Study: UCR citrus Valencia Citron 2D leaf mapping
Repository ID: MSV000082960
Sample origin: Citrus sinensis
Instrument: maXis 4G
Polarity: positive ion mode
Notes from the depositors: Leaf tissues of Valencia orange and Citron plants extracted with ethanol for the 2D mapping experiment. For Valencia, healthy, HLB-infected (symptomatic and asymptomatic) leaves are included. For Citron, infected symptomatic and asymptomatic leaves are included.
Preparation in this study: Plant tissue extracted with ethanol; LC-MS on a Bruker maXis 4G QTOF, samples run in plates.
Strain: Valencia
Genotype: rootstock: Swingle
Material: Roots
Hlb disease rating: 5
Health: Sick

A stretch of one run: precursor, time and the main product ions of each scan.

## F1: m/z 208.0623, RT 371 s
185.0452 | 10000
176.0417 | 7197
194.0545 | 2651
197.0551 | 2615
167.0364 | 2349
199.0655 | 2311
143.9932 | 2084
190.0433 | 1855
102.9707 | 1704
175.1059 | 1704
188.0701 | 1666
163.0195 | 1439
177.0437 | 1439
158.0298 | 1250

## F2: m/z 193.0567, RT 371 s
170.0417 | 10000
161.0360 | 9863
179.0491 | 3533
152.0331 | 1743
177.8670 | 1560
184.0573 | 1514
171.0405 | 1467
141.0415 | 1376
170.9612 | 1238
133.0436 | 1193
168.9971 | 1193
81.0690 | 1147
151.0486 | 1101
176.9808 | 1101

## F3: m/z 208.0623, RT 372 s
176.0415 | 10000
185.0474 | 6221
125.9853 | 2795
142.0763 | 2795
167.0321 | 2441
165.0290 | 2166
173.0696 | 1378
148.0261 | 1339
176.1785 | 1299
194.0315 | 1299
172.0444 | 1102
197.0587 | 1102
167.0740 | 1024
194.1427 | 1024

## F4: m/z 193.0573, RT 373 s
161.0364 | 10000
170.0408 | 4592
179.0440 | 4592
193.0575 | 1871
157.0651 | 1462
146.0399 | 1088
171.0384 | 1088
138.0154 | 986
175.0291 | 986
91.0519 | 952
185.0629 | 952
191.0591 | 952
128.0576 | 884
155.0878 | 884

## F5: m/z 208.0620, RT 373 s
176.0435 | 10000
185.0466 | 5854
143.9972 | 3042
208.0637 | 2319
125.9859 | 2167
162.0039 | 1521
198.0685 | 1483
156.9769 | 1255
194.0383 | 1141
176.2290 | 1027
205.1145 | 1027
196.0628 | 989
197.0537 | 950
163.0797 | 912

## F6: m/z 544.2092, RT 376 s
286.1196 | 10000
280.1300 | 6157
287.1227 | 1459
281.1333 | 1113
281.0766 | 443
242.1171 | 367
507.4997 | 237
498.4948 | 183
245.0833 | 148
299.0867 | 139
288.1290 | 125
360.0747 | 119
259.1101 | 112
518.9988 | 112

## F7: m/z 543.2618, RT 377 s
280.1309 | 10000
286.1191 | 5068
281.1355 | 1644
287.1244 | 1034
281.0803 | 457
282.0868 | 424
282.1363 | 422
298.1354 | 254
322.1698 | 211
258.1468 | 203
280.0747 | 196
541.1882 | 188
161.0609 | 178
121.0665 | 168

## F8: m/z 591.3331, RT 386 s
591.3331 | 10000
196.1114 | 7070
181.0889 | 4336
266.1530 | 4189
284.1645 | 2690
308.1725 | 2129
238.1587 | 2021
197.1157 | 1891
182.0919 | 1591
337.1061 | 1469
134.0612 | 1376
144.0809 | 1222
233.0779 | 1145
349.1406 | 1130

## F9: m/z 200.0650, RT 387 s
177.0468 | 10000
186.0502 | 8413
185.0481 | 6348
189.0599 | 6270
176.0434 | 5713
195.0542 | 5396
194.9923 | 5239
155.0549 | 4365
158.0008 | 4365
171.0707 | 4365
155.0850 | 3889
193.0625 | 3809
153.0182 | 3730
176.9787 | 3572

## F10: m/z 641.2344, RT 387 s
399.1411 | 10000
297.0729 | 2957
315.0831 | 2729
400.1440 | 2072
233.0798 | 1501
316.0888 | 539
275.0915 | 372
298.0747 | 330
401.1442 | 240
243.0998 | 208
397.1669 | 147
205.0484 | 144
338.1035 | 108

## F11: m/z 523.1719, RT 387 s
281.0783 | 10000
265.0822 | 3003
299.0861 | 2354
282.0820 | 1530
392.1244 | 815
283.0917 | 675
289.0958 | 598
399.1344 | 552
401.1305 | 542
287.0915 | 422
227.0719 | 373
504.1714 | 373
300.0937 | 344
211.0714 | 321

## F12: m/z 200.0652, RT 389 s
185.0503 | 10000
176.0435 | 9277
186.0564 | 8145
177.0506 | 7627
176.9757 | 4124
200.0627 | 4021
142.0306 | 3608
159.9601 | 3506
155.0375 | 3298
171.0505 | 3298
159.0808 | 3196
169.9852 | 3093
128.0537 | 2991
156.0800 | 2886

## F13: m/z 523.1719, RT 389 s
281.0784 | 10000
265.0834 | 3147
299.0900 | 2362
282.0823 | 1042
283.0924 | 800
300.0898 | 800
507.4953 | 621
498.4962 | 585
520.1992 | 557
267.0999 | 535
278.1119 | 428
266.0804 | 421
306.1138 | 392
290.0786 | 350

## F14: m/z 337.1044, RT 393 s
337.1031 | 10000
310.0742 | 1649
284.0554 | 1193
312.9472 | 998
161.1312 | 911
242.0430 | 868
315.1068 | 825
236.0662 | 737
317.0819 | 694
324.0836 | 673
212.9165 | 629
279.0893 | 629
143.0832 | 607
222.9893 | 607

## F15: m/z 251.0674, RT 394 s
251.0703 | 10000
133.0991 | 1769
235.2079 | 1287
225.1292 | 1222
196.1257 | 1190
249.1529 | 1158
245.1065 | 997
154.0439 | 964
227.0778 | 964
210.1011 | 933
163.1462 | 900
83.0204 | 868
97.9896 | 868
184.0491 | 836

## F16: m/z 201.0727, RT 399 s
178.0579 | 10000
187.0621 | 5386
201.0732 | 4932
169.0534 | 1301
172.0436 | 832
153.0431 | 787
149.0370 | 742
176.9792 | 711
138.9188 | 666
160.0406 | 620
194.9901 | 590
135.0322 | 575
171.0452 | 560
192.0692 | 529

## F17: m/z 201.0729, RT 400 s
178.0575 | 10000
187.0625 | 6587
201.0760 | 4583
199.0663 | 1142
114.9703 | 995
192.0716 | 834
190.0696 | 805
169.0498 | 746
184.0871 | 717
182.0543 | 629
119.0775 | 556
185.1881 | 542
192.1389 | 512
131.0449 | 498

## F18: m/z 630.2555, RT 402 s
508.2070 | 10000
413.2723 | 7868
395.1505 | 7812
291.1084 | 7649
404.1529 | 6502
508.7022 | 5737
559.2913 | 5683
389.2314 | 4809
507.1880 | 4752
404.6593 | 4480
402.1385 | 3934
260.0854 | 3661
403.0806 | 3223
376.1430 | 3169

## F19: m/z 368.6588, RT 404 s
357.1495 | 10000
349.2332 | 3796
350.2407 | 3655
216.0268 | 2720
195.0512 | 2549
256.0863 | 1982
85.0632 | 1870
323.1396 | 1757
181.0979 | 1587
218.0317 | 1587
195.0784 | 1501
218.0772 | 1501
255.1414 | 1445
357.6550 | 1445

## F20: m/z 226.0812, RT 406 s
203.0654 | 10000
175.0381 | 8687
214.0530 | 5962
159.0434 | 5166
187.0382 | 5068
212.0696 | 4602
215.0717 | 3052
224.0837 | 2771
213.0524 | 2722
147.0450 | 2347
186.0632 | 2065
224.1598 | 2065
211.0755 | 1925
187.0700 | 1831

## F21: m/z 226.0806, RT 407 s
175.0400 | 10000
213.0535 | 9551
203.0644 | 5352
212.0713 | 3601
214.0620 | 3049
224.0780 | 2900
203.0330 | 2549
212.2344 | 2450
157.0641 | 2400
187.0419 | 2400
211.0763 | 2250
201.0810 | 2200
217.0520 | 1899
128.0669 | 1650

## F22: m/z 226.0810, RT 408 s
213.0540 | 10000
203.0632 | 8608
175.0398 | 6914
214.0592 | 4565
187.0392 | 3262
183.0472 | 3130
217.0764 | 2522
173.0619 | 2305
159.0428 | 2261
215.0723 | 2217
212.0703 | 2043
211.0730 | 1957
184.0381 | 1870
157.0638 | 1696

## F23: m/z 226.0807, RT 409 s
175.0363 | 10000
212.0678 | 9048
187.0387 | 5557
214.0593 | 4919
159.0463 | 4868
213.0576 | 4551
203.0652 | 4021
183.0826 | 2751
211.0722 | 2751
177.0418 | 2593
201.0938 | 2487
186.9590 | 2434
131.0493 | 2169
201.0547 | 2010

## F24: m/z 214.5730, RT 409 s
203.0660 | 10000
212.0681 | 3323
170.0423 | 2235
161.0397 | 1948
84.9613 | 1920
193.0559 | 1863
131.9314 | 1661
188.0381 | 1519
182.0751 | 1461
204.1075 | 1433
183.0245 | 1232
125.9841 | 1118
139.0436 | 974
124.0162 | 945

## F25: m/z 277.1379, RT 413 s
277.1388 | 10000
156.0359 | 4614
149.0125 | 2134
234.9485 | 1586
216.9706 | 1219
167.0232 | 1097
213.9253 | 1097
261.2220 | 1077
115.0297 | 833
259.1007 | 833
252.9637 | 752
275.1171 | 712
95.0832 | 691
215.0350 | 671

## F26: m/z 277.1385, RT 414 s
277.1400 | 10000
156.0349 | 4297
275.0705 | 1538
149.0119 | 1459
112.9876 | 1141
130.9977 | 1114
261.9356 | 1035
234.9480 | 955
81.0692 | 902
170.1793 | 902
261.2192 | 902
126.9679 | 875
257.0665 | 822
108.0138 | 796

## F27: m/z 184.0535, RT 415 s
170.0393 | 10000
161.0371 | 6128
178.0546 | 5845
179.0463 | 5000
157.0659 | 3521
152.0538 | 3381
131.9752 | 3169
151.9793 | 3098
159.9707 | 2042
170.1817 | 2042
182.0427 | 2042
108.9543 | 1902
172.0528 | 1902
160.0448 | 1831

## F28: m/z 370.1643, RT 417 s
134.0587 | 10000
370.1678 | 7617
218.1135 | 3777
161.0967 | 2771
216.0338 | 1548
177.0419 | 1532
152.0719 | 1362
218.0352 | 1192
131.0851 | 1053
236.0788 | 1053
219.1177 | 959
313.1472 | 898
314.1049 | 851
135.0605 | 820

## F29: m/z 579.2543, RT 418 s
579.2548 | 10000
321.1466 | 1731
349.1388 | 540
559.2839 | 377
205.0990 | 363
229.0877 | 340
195.0988 | 288
337.1578 | 288
422.2833 | 281
577.2037 | 281
152.9525 | 274
165.0882 | 266
249.1307 | 259
369.1783 | 259

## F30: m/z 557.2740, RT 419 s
272.0545 | 10000
557.2764 | 9839
555.2099 | 9268
274.0692 | 6680
244.0605 | 4521
537.2012 | 3210
161.0596 | 3147
353.1751 | 2507
273.0569 | 2189
395.1879 | 1997
397.1627 | 1630
393.2020 | 1582
455.2025 | 1565
259.0973 | 1454

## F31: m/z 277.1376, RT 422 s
277.1389 | 10000
213.9210 | 1562
149.0152 | 1335
118.0313 | 1278
95.0827 | 1193
234.9534 | 1193
212.9907 | 1165
131.0054 | 966
152.0605 | 938
156.0314 | 938
152.9382 | 909
251.9518 | 909
117.0666 | 881
264.0699 | 881

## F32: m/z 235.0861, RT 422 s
175.0345 | 10000
203.0647 | 8711
184.0370 | 7104
235.0857 | 4644
212.0684 | 2737
193.0431 | 1978
194.0586 | 1908
226.0798 | 1862
206.0693 | 1426
221.0754 | 1080
95.8969 | 897
161.0337 | 873
214.7906 | 782
217.0773 | 759

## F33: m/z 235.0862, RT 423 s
184.0391 | 10000
235.0861 | 8218
203.0649 | 8071
175.0331 | 6274
212.0697 | 4216
193.0405 | 2288
161.0366 | 1602
185.0419 | 1602
211.0754 | 1307
194.0563 | 1226
226.0871 | 931
226.0510 | 883
221.0707 | 866
147.0399 | 850

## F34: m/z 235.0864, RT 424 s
175.0349 | 10000
203.0652 | 7954
184.0380 | 7529
235.0882 | 4917
212.0698 | 2083
215.0738 | 1720
226.0771 | 1462
194.0650 | 1294
161.0369 | 1229
193.0462 | 1100
155.0837 | 1086
166.0309 | 957
221.0739 | 931
205.0583 | 673

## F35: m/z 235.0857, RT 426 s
175.0336 | 10000
184.0396 | 9961
203.0649 | 5825
235.0841 | 5059
226.0819 | 4751
194.0386 | 2031
193.0438 | 1992
212.0695 | 1954
166.0239 | 1877
180.0836 | 1877
170.0426 | 1609
185.0550 | 1456
187.0406 | 1342
214.0572 | 1302

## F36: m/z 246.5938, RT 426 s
189.0534 | 10000
159.0457 | 2419
131.0493 | 2070
190.0572 | 1770
203.0616 | 1721
229.0851 | 1671
175.0360 | 1571
234.0723 | 1546
215.0755 | 1172
187.0369 | 1097
128.9618 | 1023
199.0877 | 898
244.0819 | 873
156.1103 | 798

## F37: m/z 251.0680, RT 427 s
251.0671 | 10000
218.0113 | 1085
83.0852 | 930
236.0199 | 878
234.1356 | 827
235.1381 | 775
113.1248 | 698
178.9901 | 646
211.9828 | 646
215.0212 | 646
123.1196 | 620
200.9471 | 620
205.0812 | 569
213.0113 | 569

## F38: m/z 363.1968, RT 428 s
143.0121 | 10000
243.1731 | 7222
363.1981 | 2338
331.1729 | 1573
338.9056 | 1134
145.0086 | 1065
161.0239 | 995
136.0681 | 926
107.0880 | 880
261.1832 | 833
197.0294 | 810
306.8855 | 787
320.1288 | 787
332.0772 | 787

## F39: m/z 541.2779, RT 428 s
281.0779 | 10000
324.1254 | 10000
351.1927 | 9624
498.4861 | 4172
539.2104 | 3760
313.1483 | 3384
258.0773 | 2820
254.1132 | 2556
439.2111 | 2406
451.5034 | 2218
507.4934 | 2106
229.0833 | 2068
288.0771 | 1918
95.0859 | 1804

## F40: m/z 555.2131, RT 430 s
272.0539 | 10000
555.2129 | 9844
274.0689 | 4978
553.3466 | 3914
244.0625 | 3323
273.0573 | 2489
493.3291 | 2360
266.1563 | 2332
210.1214 | 906
254.1251 | 906
323.0846 | 892
537.1981 | 878
194.0968 | 734
85.0052 | 720

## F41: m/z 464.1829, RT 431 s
464.1823 | 10000
265.0820 | 6934
222.0893 | 1752
266.0903 | 1198
223.0880 | 733
265.0363 | 402
376.1068 | 384
267.0801 | 375
107.0844 | 322
341.8955 | 322
261.0310 | 286
273.2549 | 286
326.0927 | 277
157.0984 | 268

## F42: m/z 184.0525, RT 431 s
170.0402 | 10000
161.0345 | 7676
169.0560 | 3210
179.0450 | 2512
143.9974 | 1628
168.0856 | 1628
152.0303 | 1581
142.9847 | 1534
159.9698 | 1534
113.9665 | 1488
97.9699 | 1302
153.0673 | 884
162.0220 | 884
141.9438 | 837

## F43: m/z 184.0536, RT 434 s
159.9696 | 10000
161.0365 | 6504
170.0417 | 5200
141.9566 | 3184
182.0511 | 3162
143.9978 | 2534
179.0486 | 2264
173.0484 | 2175
161.9667 | 2152
113.9635 | 1951
177.9785 | 1771
164.0441 | 1570
117.9803 | 1503
84.9605 | 1300

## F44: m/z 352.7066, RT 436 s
339.1109 | 10000
195.0550 | 6475
323.1884 | 5576
314.1930 | 5000
349.0558 | 4590
300.1340 | 4509
296.0903 | 4343
310.1087 | 4343
159.0359 | 3689
275.0805 | 3362
309.0690 | 3362
324.0886 | 3362
81.0723 | 2869
157.0065 | 2788

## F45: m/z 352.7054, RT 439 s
323.1893 | 10000
314.1804 | 6069
195.0501 | 5723
314.6883 | 4683
332.1978 | 4683
177.0402 | 4277
199.1463 | 3989
159.0315 | 3643
260.0966 | 3005
189.1639 | 2947
349.0605 | 2891
289.0092 | 2659
263.1501 | 2312
332.6912 | 2312

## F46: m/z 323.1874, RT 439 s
205.1216 | 10000
281.0792 | 3037
121.0639 | 1698
321.1468 | 1591
206.1229 | 1339
323.1881 | 1041
294.0747 | 1017
299.0868 | 1017
147.1194 | 1005
187.1072 | 921
314.1859 | 873
281.1693 | 849
289.1750 | 729
195.0560 | 658

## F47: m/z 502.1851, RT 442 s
502.1870 | 10000
286.0711 | 7925
258.0760 | 6274
287.0738 | 1970
259.0794 | 810
215.0574 | 653
288.0848 | 515
484.1807 | 471
381.2798 | 392
243.0511 | 270
242.1190 | 249
472.1801 | 190
187.0666 | 187
485.1804 | 173

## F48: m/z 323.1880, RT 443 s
323.1894 | 10000
281.0718 | 4841
147.1158 | 3618
177.0371 | 3618
195.0579 | 3403
294.0788 | 3352
321.2376 | 3352
299.0943 | 3086
121.0619 | 2820
295.1494 | 2712
185.1345 | 2446
305.1771 | 2128
140.0046 | 2074
131.0882 | 2021

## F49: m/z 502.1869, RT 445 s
502.1862 | 10000
286.0713 | 7451
258.0771 | 5869
381.2791 | 1630
259.0787 | 1069
499.2111 | 1035
287.0759 | 856
242.2849 | 730
382.2796 | 478
134.0570 | 474
335.1856 | 448
286.0328 | 426
215.0560 | 421
270.0781 | 400

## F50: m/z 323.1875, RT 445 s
281.0771 | 10000
195.0523 | 4297
314.1833 | 4146
323.1922 | 3726
177.0439 | 3423
299.0874 | 2510
301.6766 | 2129
314.6797 | 2129
196.9978 | 1901
281.1421 | 1863
315.1883 | 1674
282.0807 | 1521
294.0670 | 1406
237.8734 | 1368

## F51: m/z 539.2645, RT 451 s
539.2680 | 10000
437.1950 | 5830
377.1360 | 4492
272.0579 | 3330
244.0609 | 2593
171.0812 | 2134
359.1248 | 2134
95.0487 | 2078
331.1314 | 1978
181.1019 | 1765
391.1882 | 1721
235.0747 | 1698
229.0870 | 1654
297.1514 | 1654

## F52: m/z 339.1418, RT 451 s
337.1043 | 10000
310.0684 | 3118
195.0530 | 2493
317.1056 | 1626
282.7959 | 1193
200.0667 | 1084
286.0517 | 1084
295.6869 | 1030
117.0667 | 948
179.0828 | 948
270.9991 | 922
177.0454 | 894
185.0939 | 894
246.1098 | 867

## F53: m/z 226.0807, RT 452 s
175.0396 | 10000
214.0603 | 8960
213.0513 | 8184
147.0455 | 3767
186.0668 | 3376
223.0688 | 3118
163.0344 | 3052
193.9525 | 2986
155.0864 | 2598
187.0349 | 2532
205.0572 | 2467
187.0747 | 2338
201.0360 | 2142
212.0797 | 2142

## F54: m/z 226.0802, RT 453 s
213.0545 | 10000
175.0386 | 8398
201.0548 | 3425
131.0513 | 3206
155.0840 | 3093
142.9780 | 2817
184.9689 | 2708
159.0415 | 2598
214.0627 | 2542
185.0642 | 2375
187.0384 | 2209
201.0904 | 2045
156.0576 | 1934
162.0060 | 1824

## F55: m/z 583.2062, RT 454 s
288.0861 | 10000
583.2070 | 4023
289.0874 | 1284
581.2642 | 1119
210.0924 | 803
338.1051 | 557
245.0681 | 449
195.0700 | 424
509.1978 | 386
272.0541 | 341
167.0718 | 329
368.1484 | 310
339.1102 | 304
531.2123 | 304

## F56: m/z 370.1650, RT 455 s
370.1648 | 10000
312.0854 | 1312
286.0694 | 1199
340.1217 | 1059
310.1081 | 628
313.0819 | 619
314.0961 | 544
368.1455 | 422
186.0535 | 356
325.0945 | 338
169.1164 | 328
276.1278 | 328
307.9888 | 291
272.0530 | 281

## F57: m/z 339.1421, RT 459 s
337.1038 | 10000
195.0556 | 2610
229.0862 | 1884
161.0648 | 1305
213.0925 | 1014
323.1841 | 1014
181.0913 | 986
290.0590 | 986
316.6920 | 956
280.0921 | 928
285.1382 | 928
314.6863 | 928
306.1838 | 898
311.0722 | 898

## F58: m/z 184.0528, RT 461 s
170.0428 | 10000
161.0368 | 5513
182.0492 | 2852
179.0471 | 2430
126.9719 | 2242
159.9724 | 2103
174.9717 | 1963
152.0269 | 1682
133.0394 | 1589
178.0561 | 1589
184.0488 | 1589
102.9733 | 1542
169.0599 | 1542
173.0438 | 1542

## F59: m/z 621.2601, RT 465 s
313.1400 | 10000
324.1256 | 7163
621.2633 | 6826
338.1034 | 5693
340.1189 | 2949
314.1464 | 2059
310.1071 | 1652
341.1256 | 1261
257.0762 | 1224
325.1258 | 1187
390.1266 | 1151
339.1077 | 1058
603.1422 | 1002
267.0611 | 983

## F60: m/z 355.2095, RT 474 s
233.0691 | 10000
251.0803 | 5514
323.1820 | 4617
130.9995 | 3654
272.1563 | 3526
187.1502 | 3462
159.0347 | 3270
263.1543 | 3270
314.2005 | 3079
121.0669 | 3012
157.0161 | 2757
295.2433 | 2693
201.1671 | 2565
112.9898 | 2500

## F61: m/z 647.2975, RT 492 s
349.1411 | 10000
321.1450 | 3845
350.1454 | 3262
322.1524 | 1246
346.2406 | 485
345.2365 | 362
351.1396 | 304
243.1760 | 250
81.0291 | 227
390.1519 | 219
348.1589 | 200
349.0867 | 200
214.9213 | 185
266.1089 | 185

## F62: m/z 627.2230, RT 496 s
289.1200 | 10000
248.0933 | 4055
290.1266 | 2810
232.0995 | 853
624.2694 | 775
329.1751 | 767
249.0978 | 756
247.0881 | 696
338.1012 | 685
327.1631 | 634
219.0896 | 540
339.1083 | 356
310.1101 | 337
324.1211 | 278

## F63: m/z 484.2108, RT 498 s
242.1171 | 10000
189.0552 | 4241
243.1006 | 2742
484.2080 | 911
283.1305 | 737
148.9966 | 572
131.0449 | 514
215.0658 | 514
217.0898 | 497
187.1113 | 472
277.1546 | 456
241.0730 | 447
244.1315 | 447
212.0680 | 431

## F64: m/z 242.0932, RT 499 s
210.0720 | 10000
218.0702 | 3840
242.0933 | 3799
219.0811 | 3284
191.0455 | 3240
195.0522 | 3218
182.0400 | 3025
200.0577 | 2705
189.0571 | 2554
200.1961 | 2489
131.0491 | 2274
212.7585 | 1609
201.0717 | 1566
223.0775 | 1459

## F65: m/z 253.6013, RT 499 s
231.0786 | 10000
191.0372 | 9243
99.0488 | 7734
221.0633 | 7168
99.9906 | 6602
125.9862 | 6226
145.0258 | 6226
193.0350 | 6226
210.0716 | 5659
107.0846 | 5474
158.0236 | 5474
194.0256 | 5474
243.0319 | 5474
252.0994 | 5474

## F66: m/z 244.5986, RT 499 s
210.0732 | 10000
182.0410 | 5942
219.0764 | 4529
242.0929 | 3218
191.0467 | 2314
189.0541 | 1660
201.0668 | 1081
131.0506 | 1047
173.0400 | 945
211.0747 | 919
183.0482 | 851
168.0426 | 842
213.0754 | 834
222.0768 | 800

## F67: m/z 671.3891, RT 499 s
349.1408 | 10000
345.2379 | 3079
367.1516 | 2583
243.1697 | 1378
327.1600 | 1255
350.1436 | 742
346.2426 | 727
271.0988 | 594
390.1690 | 368
328.1640 | 339
349.0738 | 336
81.0301 | 293
244.1741 | 236
272.0985 | 236

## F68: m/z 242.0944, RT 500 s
210.0720 | 10000
242.0925 | 3125
182.0418 | 2812
191.0453 | 2778
219.0789 | 2061
218.0680 | 2002
201.0667 | 1713
144.0305 | 1689
173.0361 | 1516
233.0896 | 1470
200.1994 | 995
195.0772 | 984
211.0731 | 984
195.0511 | 914

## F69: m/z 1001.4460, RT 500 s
349.1413 | 10000
675.2941 | 4236
367.1523 | 3591
350.1440 | 2123
676.2957 | 1642
368.1537 | 682
672.2871 | 380
672.7882 | 341
390.1671 | 261
677.3011 | 261
345.2364 | 252
351.1486 | 199
673.2911 | 170
518.2159 | 158

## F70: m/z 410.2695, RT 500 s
410.2669 | 10000
180.0653 | 5898
164.0704 | 2045
364.1471 | 1785
121.0277 | 1403
384.6530 | 1236
336.1130 | 1084
248.1306 | 834
385.1539 | 809
355.1393 | 800
327.1118 | 711
373.1493 | 486
401.1261 | 486
308.0846 | 417

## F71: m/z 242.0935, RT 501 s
210.0733 | 10000
182.0425 | 6040
242.0940 | 4270
218.0706 | 3250
219.0791 | 2942
191.0474 | 2866
233.0895 | 2423
222.0859 | 1692
173.0347 | 1654
153.0377 | 1577
195.0515 | 1404
200.0593 | 1404
192.0654 | 1212
218.0299 | 1154

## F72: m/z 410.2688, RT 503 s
410.2685 | 10000
180.0649 | 7227
121.0270 | 1272
248.1319 | 582
342.2060 | 582
370.8848 | 582
251.1646 | 424
328.9280 | 424
86.0230 | 404
189.1613 | 365
384.6691 | 355
122.0281 | 335
287.0671 | 335
337.0809 | 335

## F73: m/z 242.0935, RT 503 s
177.0422 | 10000
182.0422 | 6943
131.0479 | 6851
218.0723 | 6479
210.0714 | 5278
195.0538 | 5000
141.0200 | 4353
153.0452 | 3982
153.0712 | 3704
147.1148 | 3611
189.0557 | 3611
221.8925 | 3240
190.1142 | 3147
133.0667 | 3057

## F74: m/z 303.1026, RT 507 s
289.0902 | 10000
280.0870 | 7163
271.0814 | 4199
168.0564 | 1527
182.0773 | 1127
265.0629 | 1127
280.2805 | 1073
298.0981 | 1055
280.7754 | 927
183.0833 | 909
210.0677 | 836
282.0913 | 818
271.2890 | 800
289.0511 | 800

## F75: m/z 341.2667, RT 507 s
341.2654 | 10000
307.0968 | 639
203.1762 | 548
339.1373 | 548
309.1620 | 518
330.3822 | 502
305.0942 | 487
239.0221 | 472
324.1984 | 441
109.1117 | 426
310.0588 | 426
314.0616 | 426
180.0807 | 411
222.9063 | 411

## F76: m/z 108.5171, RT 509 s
87.0036 | 10000
96.0088 | 5186
77.9976 | 1818
98.9426 | 722
88.0032 | 668
95.0070 | 615
99.9502 | 615
95.0322 | 535

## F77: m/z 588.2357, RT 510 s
335.1256 | 10000
588.2358 | 7031
336.1287 | 1458
519.1599 | 648
276.0984 | 561
277.1074 | 540
458.6622 | 459
385.1045 | 433
337.1342 | 382
429.1622 | 347
266.1524 | 321
255.1073 | 280
427.9464 | 280
173.0447 | 265

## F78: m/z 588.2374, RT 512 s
335.1257 | 10000
588.2345 | 9033
336.1283 | 1682
277.1043 | 895
519.1615 | 664
427.2116 | 599
386.1101 | 570
458.6708 | 563
385.1008 | 556
143.0325 | 505
313.1469 | 505
488.2451 | 462
278.1078 | 440
276.0947 | 404

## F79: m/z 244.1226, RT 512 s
244.1240 | 10000
81.0679 | 8643
189.0577 | 6968
222.0990 | 5936
131.0501 | 5420
201.0569 | 4452
177.0449 | 3614
128.9815 | 2774
219.0746 | 2710
190.0579 | 2516
229.0859 | 2516
195.0498 | 2452
175.0026 | 2194
121.1016 | 2065

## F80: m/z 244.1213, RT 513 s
189.0544 | 10000
163.1519 | 3457
131.0509 | 3191
208.9981 | 2820
175.0410 | 2712
201.0508 | 2712
219.0816 | 2340
123.1138 | 2181
224.0886 | 1968
173.0602 | 1862
197.0585 | 1862
201.0700 | 1809
195.0503 | 1755
209.0604 | 1755

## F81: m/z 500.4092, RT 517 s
500.4056 | 10000
259.0986 | 4980
243.1010 | 3293
497.3597 | 1461
161.1326 | 1169
441.3763 | 1115
205.0506 | 890
260.1033 | 850
131.0495 | 744
259.0671 | 744
176.0729 | 664
244.1099 | 651
227.0734 | 585
229.0803 | 571

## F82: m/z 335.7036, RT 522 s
81.0683 | 10000
195.0509 | 8911
211.1600 | 8545
147.1137 | 8184
315.1699 | 8184
306.0703 | 7090
305.1756 | 6548
167.0852 | 6362
288.1788 | 6362
215.0208 | 6182
315.1066 | 6001
293.6805 | 5635
295.1865 | 5635
102.9696 | 5454

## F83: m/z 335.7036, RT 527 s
294.1602 | 10000
259.0609 | 8867
305.2082 | 8682
233.0628 | 8491
243.0781 | 7358
314.1829 | 6982
256.0623 | 6602
106.0491 | 6416
121.0979 | 6226
141.0253 | 6226
252.1073 | 6226
258.1399 | 6226
277.8729 | 6226
296.2053 | 6040

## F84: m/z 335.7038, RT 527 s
293.6791 | 10000
185.0284 | 7310
97.9900 | 6665
314.1774 | 5640
314.6721 | 5513
315.1752 | 5000
186.0225 | 4744
215.0644 | 4744
133.0231 | 4614
186.1418 | 4614
177.0423 | 4358
279.1132 | 4358
282.1617 | 4358
316.1691 | 4358

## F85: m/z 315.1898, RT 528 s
257.0794 | 10000
313.1421 | 7349
177.0400 | 3030
97.9925 | 2690
195.0476 | 2386
215.0639 | 2349
233.0698 | 2311
239.0715 | 1970
270.1524 | 1970
255.1742 | 1932
313.2735 | 1932
296.1721 | 1895
175.0744 | 1855
206.0913 | 1818

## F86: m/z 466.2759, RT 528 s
250.1586 | 10000
466.2752 | 7720
251.1620 | 1965
339.2904 | 1740
234.1284 | 1672
235.1346 | 1615
220.1103 | 1438
229.0838 | 883
194.0978 | 803
316.2065 | 803
195.1035 | 541
172.1084 | 506
201.0934 | 488
449.2664 | 404

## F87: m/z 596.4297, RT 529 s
596.4285 | 10000
537.3946 | 2118
573.3135 | 1377
538.3972 | 1335
83.0482 | 917
196.1121 | 908
417.3154 | 850
574.3124 | 691
493.3291 | 615
435.3319 | 536
519.2662 | 464
199.1500 | 444
183.1160 | 389
555.2960 | 373

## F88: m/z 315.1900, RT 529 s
257.0803 | 10000
313.1447 | 8120
313.2768 | 2477
294.1716 | 2018
306.1858 | 1835
149.0604 | 1790
197.0489 | 1652
258.0822 | 1652
215.0350 | 1560
177.0450 | 1537
195.0546 | 1331
161.1354 | 1193
305.6822 | 1169
294.6803 | 1147

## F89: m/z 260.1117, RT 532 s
229.0481 | 10000
249.1082 | 7555
237.0963 | 6388
228.0921 | 5243
227.0697 | 5155
205.0503 | 3490
258.1067 | 3041
217.0523 | 2380
189.0549 | 1968
222.0710 | 1915
219.0881 | 1682
218.0512 | 1575
246.0998 | 1521
229.0869 | 1342

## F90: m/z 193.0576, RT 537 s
170.0444 | 10000
178.0586 | 10000
193.0555 | 7759
112.0265 | 6895
161.0369 | 6724
190.1279 | 6553
129.0291 | 5864
133.0417 | 5518
152.0101 | 5347
129.0706 | 5000
180.9072 | 5000
135.0466 | 4656
175.1103 | 4138
81.0665 | 3621

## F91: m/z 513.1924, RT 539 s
513.1905 | 10000
411.1245 | 3535
259.0429 | 2778
245.0798 | 1860
227.0680 | 869
225.0560 | 646
412.1243 | 601
251.0675 | 568
229.0840 | 387
246.0805 | 350
260.0416 | 333
228.0719 | 255
274.0690 | 235
281.0836 | 235
